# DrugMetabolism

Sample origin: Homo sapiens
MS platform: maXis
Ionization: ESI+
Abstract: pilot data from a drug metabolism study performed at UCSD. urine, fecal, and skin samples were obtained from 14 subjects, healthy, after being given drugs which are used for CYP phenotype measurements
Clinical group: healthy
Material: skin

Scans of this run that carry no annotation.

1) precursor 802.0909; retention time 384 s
m/z          Height
117.0879     74
175.1311     71
186.1232     100
215.1448     70
233.1746     54
244.1657     99
273.1871     87
302.2079     58
389.2539     55
447.2939     67
505.3376     72
563.3757     51
679.4604     53
800.5353     53

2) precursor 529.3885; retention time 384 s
m/z          Height
87.0395      37
99.0766      44
108.0832     100
115.0718     21
117.0880     99
137.1023     25
157.1178     23
166.1293     21
175.1317     78
233.1721     32
291.2135     17
309.2208     14
485.2113     16
527.4226     13

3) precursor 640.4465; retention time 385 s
m/z          Height
85.1006      4
89.0567      5
117.0880     4
133.0851     4
185.1355     6
243.1674     5
273.2515     5
283.2671     9
327.1970     4
337.1021     6
411.3664     8
637.9686     9
638.4687     5
640.4469     100

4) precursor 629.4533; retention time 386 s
m/z          Height
81.0267      59
101.0933     12
115.1049     26
116.1102     13
117.0906     19
173.1542     100
175.1316     33
185.1331     27
214.1543     71
231.1959     22
233.1716     12
243.1753     26
272.1983     32
627.4788     39

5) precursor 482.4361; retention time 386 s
m/z          Height
126.0837     4
137.1337     4
163.1439     5
182.1567     6
196.1692     27
208.1677     8
222.1870     5
266.2437     5
278.2495     5
290.2422     5
304.2702     9
346.3042     6
414.3868     7
482.4377     100

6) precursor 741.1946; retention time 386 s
m/z          Height
117.0906     16
281.0529     17
299.0612     100
300.0606     28
355.0696     26
359.0299     35
361.0232     16
415.0400     24
429.0901     28
430.0952     18
503.1062     27
504.1038     18
505.1042     21
737.5899     28

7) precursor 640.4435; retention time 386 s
m/z          Height
85.0945      3
99.0780      3
115.1104     5
125.0646     4
133.0873     5
273.2521     3
283.2619     7
319.1354     6
337.1057     7
471.3359     3
503.2952     4
608.0033     3
637.9681     3
640.4457     100

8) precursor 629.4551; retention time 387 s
m/z          Height
81.0272      27
115.1097     41
117.0888     33
173.1525     92
185.1345     50
214.1558     54
231.1966     34
233.1729     20
243.1770     30
272.1949     30
289.2363     20
301.2216     23
369.2624     19
627.4835     100

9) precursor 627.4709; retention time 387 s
m/z          Height
115.1098     20
117.0892     15
173.1512     31
175.1341     7
185.1347     8
214.1536     15
231.1918     7
243.1782     11
272.1960     8
542.0184     5
623.0347     8
624.0356     100
624.4041     6
625.0436     5

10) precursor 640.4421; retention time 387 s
m/z          Height
81.0264      4
85.0949      3
229.2189     4
236.1654     3
283.2683     3
337.1122     5
429.3196     3
471.3259     3
503.3008     4
637.4320     4
637.5142     4
637.9694     3
638.7867     3
640.4446     100

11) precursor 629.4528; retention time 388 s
m/z          Height
81.0276      41
101.0930     17
115.1096     58
117.0885     35
173.1519     63
175.1316     22
185.1348     48
214.1525     53
231.1954     31
233.1750     19
243.1782     48
283.2616     18
429.2802     22
627.4793     100

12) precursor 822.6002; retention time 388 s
m/z          Height
108.0825     47
115.0714     30
117.0873     82
137.1055     37
157.1209     29
166.1259     40
175.1313     100
204.1538     43
233.1745     85
262.1954     29
291.2185     36
349.2583     28
819.5464     36
820.5580     25

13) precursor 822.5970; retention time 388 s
m/z          Height
101.0923     27
108.0817     32
115.0724     45
117.0886     96
137.1055     48
157.1184     36
166.1272     34
175.1325     100
204.1532     52
215.1647     26
233.1750     96
262.1957     69
291.2179     55
819.5660     24

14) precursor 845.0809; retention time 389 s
m/z          Height
115.0714     4
157.1037     4
175.1331     5
215.1413     5
233.1716     4
505.3405     4
506.3420     3
841.5377     41
842.0989     8
842.4811     4
842.5441     25
843.0732     6
843.5716     43
845.0833     100

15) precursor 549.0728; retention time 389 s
m/z          Height
79.0615      32
87.0404      16
99.0788      16
108.0820     41
115.0709     14
117.0877     100
137.1040     37
157.1203     40
175.1324     54
233.1694     20
291.2151     17
485.2137     14
546.4383     25
547.4302     29

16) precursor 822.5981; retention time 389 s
m/z          Height
101.0927     18
108.0827     30
115.0725     35
117.0879     62
137.1040     52
157.1203     35
166.1258     24
175.1315     80
195.1482     21
204.1528     39
233.1742     100
262.1962     28
291.2165     57
349.2597     19

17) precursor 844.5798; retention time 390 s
m/z          Height
117.0835     2
157.1202     3
175.1307     5
186.1235     2
365.1439     3
371.2364     2
447.3001     2
737.5013     3
841.0958     3
841.5439     31
842.1050     4
842.5475     11
842.9661     2
844.5782     100

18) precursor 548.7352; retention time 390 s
m/z          Height
87.0396      23
99.0759      26
108.0825     100
117.0875     71
118.0912     16
137.1058     36
146.1119     18
157.1206     16
166.1246     21
175.1297     64
215.1649     12
233.1710     25
262.2529     23
291.2185     18

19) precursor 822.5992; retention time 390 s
m/z          Height
99.0767      28
108.0824     36
115.0721     33
117.0882     82
137.1045     38
157.1212     38
166.1267     32
175.1312     89
195.1478     20
204.1530     42
233.1745     100
262.1963     56
291.2161     48
349.2594     26

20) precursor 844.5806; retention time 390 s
m/z          Height
117.0875     2
175.1325     4
186.1229     2
215.1436     2
273.1838     2
365.1404     2
447.2863     2
505.3331     2
841.5382     11
841.6663     1
842.1006     5
842.5429     7
842.5966     6
844.5794     100

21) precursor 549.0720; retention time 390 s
m/z          Height
87.0390      20
91.0508      13
99.0781      12
108.0832     100
115.0720     44
117.0880     83
137.1063     44
157.1216     17
166.1265     20
175.1314     78
233.1759     51
269.2515     16
367.2717     16
368.2741     12

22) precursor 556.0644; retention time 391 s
m/z          Height
99.0761      26
108.0833     100
115.0722     24
117.0849     60
137.1039     67
157.1176     24
166.1255     44
175.1317     30
186.1216     50
195.1500     52
233.1735     73
302.2093     25
445.2684     24
447.2928     28

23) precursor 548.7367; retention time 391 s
m/z          Height
87.0402      41
91.0494      21
99.0753      14
108.0823     100
115.0720     29
117.0885     94
137.1043     45
157.1197     22
166.1267     23
175.1315     57
176.1326     11
204.1559     9
233.1773     41
269.2483     34

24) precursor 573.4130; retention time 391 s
m/z          Height
229.1949     1
256.1919     6
257.1931     1
287.1591     1
345.1926     2
400.3602     2
447.2892     1
485.2092     1
487.2044     1
570.7160     5
571.0563     8
571.3863     3
571.7278     1
573.4108     100

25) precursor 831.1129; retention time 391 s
m/z          Height
117.0884     97
175.1319     77
186.1228     100
215.1449     81
244.1653     97
273.1886     86
302.2097     78
389.2524     61
447.2948     62
505.3358     84
563.3782     62
621.4179     64
679.4578     67
737.4984     56

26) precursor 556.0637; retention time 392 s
m/z          Height
99.0750      14
108.0830     75
117.0865     100
137.1066     23
157.1202     20
175.1331     56
186.1233     40
195.1480     26
215.1476     20
224.1686     15
233.1754     20
389.2520     23
415.2421     19
447.2974     21

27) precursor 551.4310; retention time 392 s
m/z          Height
87.0401      18
91.0502      40
99.0765      26
101.0927     17
108.0828     100
115.0728     53
117.0879     77
137.1033     48
157.1226     18
166.1265     18
175.1324     76
233.1759     38
269.2469     86
270.2544     27

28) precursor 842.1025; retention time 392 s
m/z          Height
117.0891     15
186.1222     23
302.2126     15
331.2238     14
360.2467     19
389.2509     14
505.3370     36
525.3514     20
679.4647     19
737.4999     13
795.5455     20
834.0999     12
839.6539     51
842.1027     100

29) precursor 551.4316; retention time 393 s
m/z          Height
87.0406      21
91.0496      35
99.0772      29
108.0824     87
115.0722     45
117.0878     100
137.1039     43
157.1205     15
166.1254     19
175.1308     61
233.1734     39
234.1819     11
269.2477     61
270.2512     24

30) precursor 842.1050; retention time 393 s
m/z          Height
117.0886     38
157.1140     17
233.1782     14
273.1820     18
302.2134     18
389.2496     17
447.2903     27
563.3706     30
621.4188     25
679.4449     17
737.4931     14
839.6577     67
840.1356     15
842.0991     100

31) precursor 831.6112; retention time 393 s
m/z          Height
117.0880     86
175.1312     81
186.1228     84
215.1441     91
244.1655     86
273.1866     100
302.2079     79
331.2263     53
447.2939     67
505.3364     68
563.3762     70
621.4191     65
679.4625     59
737.5009     64

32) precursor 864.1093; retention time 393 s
m/z          Height
99.0765      58
101.0937     50
115.0725     50
117.0871     50
175.1334     55
186.1229     76
215.1439     100
233.1739     57
244.1655     76
273.1840     67
302.2067     79
331.2254     60
563.3708     47
737.5027     48

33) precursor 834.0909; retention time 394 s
m/z          Height
117.0879     77
175.1314     67
186.1237     90
215.1445     88
233.1744     46
244.1664     100
273.1867     97
302.2076     69
331.2278     42
447.2961     43
505.3353     44
563.3785     42
621.4175     42
679.4594     47

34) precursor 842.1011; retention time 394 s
m/z          Height
175.1304     14
186.1255     21
215.1394     13
233.1728     14
331.2264     17
389.2513     13
447.2909     15
505.3295     14
563.3734     14
621.4109     13
679.4689     20
795.5351     14
839.6541     37
842.1014     100

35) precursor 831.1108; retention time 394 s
m/z          Height
117.0878     73
175.1313     60
186.1223     80
215.1438     92
233.1732     50
244.1662     73
273.1869     100
302.2089     61
447.2938     61
505.3359     57
563.3790     55
621.4175     64
679.4592     64
737.5032     51

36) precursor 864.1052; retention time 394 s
m/z          Height
117.0887     85
157.1028     48
175.1319     60
186.1239     98
215.1422     79
233.1764     64
244.1640     97
273.1885     96
302.2101     100
331.2286     49
389.2548     49
447.2934     58
505.3351     49
679.4642     47

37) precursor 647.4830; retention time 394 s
m/z          Height
99.0764      14
101.0940     21
115.0725     24
115.1086     51
117.0864     86
157.1215     12
173.1523     67
175.1305     69
176.1373     15
233.1749     35
337.1062     100
644.4597     22
644.5065     16
645.4695     12

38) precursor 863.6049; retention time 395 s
m/z          Height
117.0878     91
157.1018     44
175.1295     84
186.1220     100
233.1729     80
244.1687     73
331.2275     63
389.2514     88
447.2939     54
505.3369     52
563.3801     57
621.4120     58
795.5497     72
833.5804     47

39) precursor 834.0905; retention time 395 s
m/z          Height
101.0927     36
117.0883     67
175.1313     60
186.1234     100
215.1447     66
233.1737     37
244.1661     89
273.1867     87
302.2086     71
331.2269     47
447.2957     39
505.3347     39
621.4173     42
679.4608     35

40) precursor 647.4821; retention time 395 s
m/z          Height
99.0776      13
101.0930     13
115.1086     41
117.0878     100
173.1523     63
174.1396     14
175.1319     65
176.1355     12
233.1762     18
337.1034     81
349.2561     13
644.4529     19
645.4197     16
645.4661     18

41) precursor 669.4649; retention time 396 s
m/z          Height
103.0699     4
115.1112     4
117.0899     5
173.1514     6
215.1840     4
233.1727     5
243.1875     4
283.2664     7
665.4244     4
666.4324     18
666.9990     4
667.4600     5
667.5432     19
669.4669     100

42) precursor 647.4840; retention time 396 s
m/z          Height
101.0900     10
115.1082     60
117.0886     100
118.0916     10
173.1531     77
174.1544     12
175.1311     68
203.1659     14
231.1954     18
233.1742     37
291.2159     21
337.1057     95
644.4587     14
645.4626     12

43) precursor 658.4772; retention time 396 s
m/z          Height
81.0268      43
115.1087     50
117.0883     26
159.1324     17
173.1521     100
185.1332     39
214.1542     54
231.1968     26
243.1763     49
272.2055     15
272.7003     24
289.2393     15
429.2875     15
487.3249     18

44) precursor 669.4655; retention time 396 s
m/z          Height
117.0900     6
133.0838     5
159.1376     4
173.0991     5
175.1377     4
243.1765     4
309.2762     7
365.1439     4
666.4390     27
666.5264     4
666.9890     6
667.4391     12
667.5464     11
669.4655     100

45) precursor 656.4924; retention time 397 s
m/z          Height
81.0270      44
101.0909     14
115.1077     47
117.0857     40
159.1351     19
173.1523     80
174.1437     18
214.1538     100
231.1936     31
233.1763     23
272.2004     24
338.1067     22
369.2620     15
653.4786     23

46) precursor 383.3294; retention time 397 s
m/z          Height
107.0773     9
111.1182     8
122.0355     8
139.0665     9
157.0927     9
161.1245     9
213.1506     8
247.2430     14
248.2409     8
324.3161     8
324.3316     9
338.3474     21
381.3607     9
383.3344     100

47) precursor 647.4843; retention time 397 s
m/z          Height
99.0772      9
115.0739     15
115.1096     57
117.0882     100
135.0988     11
157.1195     10
173.1508     48
175.1300     63
231.1945     16
233.1737     29
291.2147     14
337.1047     86
338.1045     16
644.4528     17

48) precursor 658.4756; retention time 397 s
m/z          Height
81.0268      22
115.1089     84
117.0880     49
173.1524     78
174.1494     22
175.1275     21
185.1347     47
214.1552     100
231.1978     30
233.1768     32
243.1754     52
272.1934     32
283.2651     36
551.3277     21

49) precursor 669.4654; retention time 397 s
m/z          Height
117.0834     4
159.1365     5
173.1460     6
176.1355     3
235.1698     4
297.2389     4
311.2988     3
505.3486     3
528.2992     3
666.4472     15
667.4438     7
667.4820     9
667.5472     14
669.4656     100

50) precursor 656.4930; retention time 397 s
m/z          Height
81.0262      33
115.1083     42
117.0891     24
173.1523     51
175.1343     22
185.1322     64
214.1559     100
231.1977     19
233.1796     11
243.1756     37
272.1975     14
301.2224     19
371.2408     26
653.4258     12

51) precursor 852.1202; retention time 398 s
m/z          Height
99.0773      27
101.0937     25
108.0830     31
115.0733     34
117.0884     59
137.1039     33
157.1204     31
175.1319     100
204.1559     51
227.1995     46
233.1729     82
262.1988     38
291.2195     39
320.2375     37

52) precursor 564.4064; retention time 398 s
m/z          Height
108.0802     22
117.0906     15
147.1142     14
149.0621     15
175.1335     13
178.9918     13
214.1381     11
230.1179     37
248.1254     59
282.2803     12
291.1514     12
516.3643     17
562.4104     12
564.4012     100

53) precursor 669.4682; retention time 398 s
m/z          Height
87.0764      3
115.1068     6
117.0871     7
133.0836     10
173.1527     7
297.2761     3
309.2846     7
311.2628     4
326.2147     3
666.4388     21
666.9785     6
667.4628     8
667.5465     12
669.4680     100

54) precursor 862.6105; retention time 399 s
m/z          Height
99.0751      46
117.0888     100
175.1320     57
185.1155     90
186.1198     73
215.1471     47
244.1665     78
273.1863     73
302.2055     55
389.2527     49
447.2971     73
563.3748     50
737.4991     70
859.0732     61

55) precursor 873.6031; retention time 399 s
m/z          Height
89.0553      2
115.0729     4
117.0875     4
159.1359     4
186.1209     3
227.1991     4
795.5631     2
870.6085     3
870.6886     7
871.1187     5
871.6069     12
871.7011     4
872.0971     5
873.6011     100

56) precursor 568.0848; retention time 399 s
m/z          Height
79.0613      32
99.0776      21
108.0823     100
115.0741     20
117.0880     85
118.0917     26
137.1044     57
166.1270     23
175.1302     71
282.2744     22
300.3060     27
483.3387     18
565.4259     36
565.5732     33

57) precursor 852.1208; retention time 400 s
m/z          Height
99.0761      23
101.0925     20
108.0825     45
115.0726     43
117.0878     88
137.1048     44
157.1204     38
166.1249     41
175.1319     100
204.1535     40
233.1754     98
262.1960     58
291.2157     71
349.2614     21

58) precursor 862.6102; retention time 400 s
m/z          Height
101.0932     56
117.0879     93
175.1314     62
186.1224     100
215.1450     86
233.1755     57
244.1620     48
273.1857     72
331.2273     55
447.2925     48
505.3373     56
563.3782     50
621.4149     60
679.4634     59

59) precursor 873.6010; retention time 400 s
m/z          Height
87.0386      2
101.0919     2
117.0872     5
206.1423     2
227.2015     2
233.1748     4
273.1867     2
505.3311     2
563.3749     2
621.4156     2
870.6284     2
871.1154     6
871.6306     6
873.6007     100

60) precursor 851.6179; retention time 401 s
m/z          Height
99.0767      24
101.0920     29
108.0828     38
115.0723     50
117.0881     85
137.1037     38
157.1199     33
166.1259     30
175.1320     94
195.1480     25
204.1531     32
233.1742     100
262.1970     48
291.2180     47

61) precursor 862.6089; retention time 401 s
m/z          Height
117.0874     64
175.1316     85
186.1221     69
215.1447     55
233.1741     51
244.1652     100
273.1871     86
302.2065     86
389.2513     57
447.2969     52
505.3385     51
563.3740     58
621.4211     64
679.4625     51

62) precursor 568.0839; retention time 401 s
m/z          Height
87.0406      29
99.0770      16
108.0831     85
115.0731     17
117.0876     70
137.1048     30
157.1171     11
166.1256     27
175.1313     100
195.1519     11
233.1779     25
291.2207     12
299.3073     10
367.2616     10

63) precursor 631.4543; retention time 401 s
m/z          Height
87.0788      1
117.0884     1
133.0809     1
225.1485     1
227.1965     1
233.1800     1
253.2275     1
314.2691     1
403.2495     3
404.2523     1
587.2534     1
613.4435     1
629.4863     1
631.4538     100

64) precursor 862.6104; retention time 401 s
m/z          Height
99.0768      54
101.0932     51
117.0883     73
175.1310     54
186.1229     72
215.1452     88
244.1662     97
273.1856     100
302.2072     81
331.2281     51
447.2982     52
505.3366     46
679.4587     45
737.4970     48

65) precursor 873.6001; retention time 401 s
m/z          Height
175.1299     2
186.1224     2
244.1642     2
389.2525     2
505.3356     2
563.3688     1
621.4197     2
679.4591     2
737.5068     2
870.6245     2
871.1222     8
871.6223     9
872.0727     2
873.6011     100

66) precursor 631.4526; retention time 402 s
m/z          Height
108.0830     1
117.0880     1
175.1275     1
178.1253     1
272.1983     1
283.2607     1
345.2056     1
403.2466     6
404.2487     2
462.5394     1
628.5158     1
629.4259     2
629.4888     2
631.4538     100

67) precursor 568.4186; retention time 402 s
m/z          Height
81.0641      7
87.0408      23
99.0767      34
101.0926     16
108.0826     65
115.0710     24
117.0884     100
137.1044     44
157.1226     8
166.1275     30
175.1315     64
195.1506     14
204.1530     12
233.1746     42

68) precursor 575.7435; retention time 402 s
m/z          Height
81.0267      17
108.0823     100
115.0716     16
117.0867     57
137.1033     34
157.1015     19
166.1248     36
175.1315     25
186.1221     20
195.1450     16
215.1459     26
233.1782     19
273.1859     17
389.2472     23

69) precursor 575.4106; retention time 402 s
m/z          Height
81.0259      25
108.0835     72
115.0720     28
117.0874     100
137.1052     64
166.1246     50
175.1313     55
186.1218     47
195.1489     33
195.8014     28
215.1453     33
233.1735     50
505.3345     27
575.4189     26

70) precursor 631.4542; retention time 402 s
m/z          Height
101.0954     2
103.0692     2
108.0581     1
207.1435     1
228.1652     1
283.2635     1
345.1956     1
403.2498     3
444.3083     1
546.3543     1
582.3152     1
629.4131     1
629.4763     2
631.4543     100

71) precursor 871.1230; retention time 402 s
m/z          Height
117.0877     21
157.1196     19
175.1296     13
186.1216     20
215.1466     15
244.1741     17
389.2593     13
447.2914     21
505.3362     15
563.3738     18
621.4138     21
679.4591     22
853.5834     16
871.1277     100

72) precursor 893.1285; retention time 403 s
m/z          Height
175.1299     52
186.1213     65
215.1441     64
233.1753     41
244.1671     63
273.1869     100
302.2100     46
331.2276     34
389.2693     48
447.3021     36
563.3757     33
737.5037     46
889.6643     37
890.6675     36

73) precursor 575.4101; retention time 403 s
m/z          Height
87.0396      24
99.0770      31
108.0818     100
115.0721     28
117.0881     54
137.1043     58
157.1019     25
166.1269     67
175.1325     79
186.1230     45
215.1485     57
233.1759     31
244.1653     24
447.2868     24

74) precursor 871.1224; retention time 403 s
m/z          Height
99.0802      16
117.0870     24
157.1183     16
175.1295     25
186.1227     23
227.1999     19
244.1645     21
505.3397     51
563.3831     24
621.4180     20
679.4555     23
737.4918     27
795.5453     17
871.1243     100

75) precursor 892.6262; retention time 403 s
m/z          Height
101.0918     61
117.0877     74
175.1329     100
186.1222     92
215.1452     79
233.1721     67
244.1649     73
273.1861     62
302.2101     98
331.2316     60
389.2569     66
621.4206     69
737.4927     66
889.6514     84

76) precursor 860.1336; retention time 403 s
m/z          Height
117.0881     79
175.1318     76
186.1227     100
215.1451     72
244.1658     85
273.1870     98
302.2083     75
447.2981     55
505.3337     70
563.3774     60
621.4195     78
679.4597     64
737.5016     67
795.5414     55

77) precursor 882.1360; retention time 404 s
m/z          Height
117.0867     94
137.1041     58
166.1273     37
175.1314     72
204.1525     38
227.1982     29
233.1730     100
262.1940     52
291.2161     55
320.2407     37
349.2551     43
879.5903     32
880.0778     32
880.5899     35

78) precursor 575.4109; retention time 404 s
m/z          Height
81.0261      26
87.0393      26
108.0828     98
115.0734     27
117.0876     88
137.1047     100
166.1259     72
175.1313     53
186.1219     34
195.8022     40
215.1497     28
233.1759     49
389.2520     33
447.2928     31

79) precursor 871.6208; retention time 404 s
m/z          Height
101.0923     14
117.0889     22
157.1045     21
159.1355     14
175.1335     17
186.1231     17
233.1733     13
331.2234     16
447.2974     27
505.3328     14
563.3668     15
621.4225     32
679.4626     20
871.6242     100

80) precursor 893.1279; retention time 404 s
m/z          Height
117.0884     56
157.1196     81
175.1325     71
186.1205     67
215.1469     56
233.1750     67
244.1639     100
273.1886     78
302.2073     57
331.2253     84
389.2583     61
505.3528     57
563.3790     70
889.6533     53

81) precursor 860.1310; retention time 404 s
m/z          Height
117.0875     47
175.1322     67
186.1228     89
215.1456     93
244.1653     83
273.1878     100
302.2073     66
331.2281     51
389.2547     56
447.2966     51
505.3333     58
621.4204     64
679.4623     54
737.5021     63

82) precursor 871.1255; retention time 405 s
m/z          Height
117.0887     18
186.1219     12
215.1414     9
233.1753     12
273.1880     8
302.2034     15
331.2322     8
447.2902     12
505.3385     8
563.3736     14
621.4194     9
863.1129     8
869.1445     9
871.1272     100

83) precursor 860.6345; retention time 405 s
m/z          Height
117.0881     72
175.1325     60
186.1231     78
215.1438     94
233.1747     60
244.1656     100
273.1852     77
302.2080     73
389.2562     55
505.3407     56
621.4176     58
679.4572     62
737.4995     54
795.5408     53

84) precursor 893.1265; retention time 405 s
m/z          Height
175.1299     83
215.1445     63
244.1669     76
273.1847     84
302.2108     100
360.2506     72
447.2982     76
563.3824     79
621.4157     77
679.4569     61
737.4982     60
795.5520     55
889.6561     76
890.6530     55

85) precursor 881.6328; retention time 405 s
m/z          Height
108.0824     33
117.0880     62
137.1043     30
157.1206     23
166.1272     25
175.1322     100
204.1539     33
233.1754     47
234.1779     25
262.1960     56
291.2126     41
349.2582     28
349.7644     24
879.5770     27

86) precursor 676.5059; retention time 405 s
m/z          Height
87.0414      8
115.1106     23
117.0881     49
133.0825     7
173.1560     23
175.1326     23
231.1958     7
233.1738     16
283.2580     8
291.2171     9
337.1060     51
365.1342     100
366.1402     19
674.4552     7

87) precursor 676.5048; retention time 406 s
m/z          Height
115.0738     12
115.1092     52
117.0875     72
157.1155     11
173.1526     44
175.1315     57
227.2008     10
233.1735     22
283.2596     15
291.2181     11
337.1035     56
365.1403     100
366.1394     16
674.4954     10

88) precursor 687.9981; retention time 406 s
m/z          Height
87.0408      30
99.0786      34
108.0826     76
115.0719     41
115.1080     33
117.0877     100
137.1047     43
157.1203     27
166.1275     43
173.1552     57
175.1319     73
185.1322     33
214.1530     29
233.1745     50

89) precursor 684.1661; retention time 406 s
m/z          Height
99.0775      17
101.0920     33
108.0831     67
115.1088     19
117.0880     100
137.1040     41
166.1249     21
175.1297     85
176.1337     20
185.1317     20
233.1725     44
243.1773     24
291.2184     26
483.3602     17

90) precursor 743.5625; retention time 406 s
m/z          Height
178.1257     2
281.0451     2
283.2647     6
359.0241     2
411.3433     2
435.2901     3
661.5109     2
697.9768     2
740.6208     2
741.5070     4
741.5830     4
741.6514     7
742.0159     5
743.5631     100

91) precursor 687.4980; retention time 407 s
m/z          Height
99.0769      19
101.0930     42
108.0829     52
115.0709     28
115.1078     26
117.0884     100
137.1031     19
166.1270     25
173.1550     36
175.1323     78
185.1349     14
214.1559     28
233.1739     39
243.1751     22
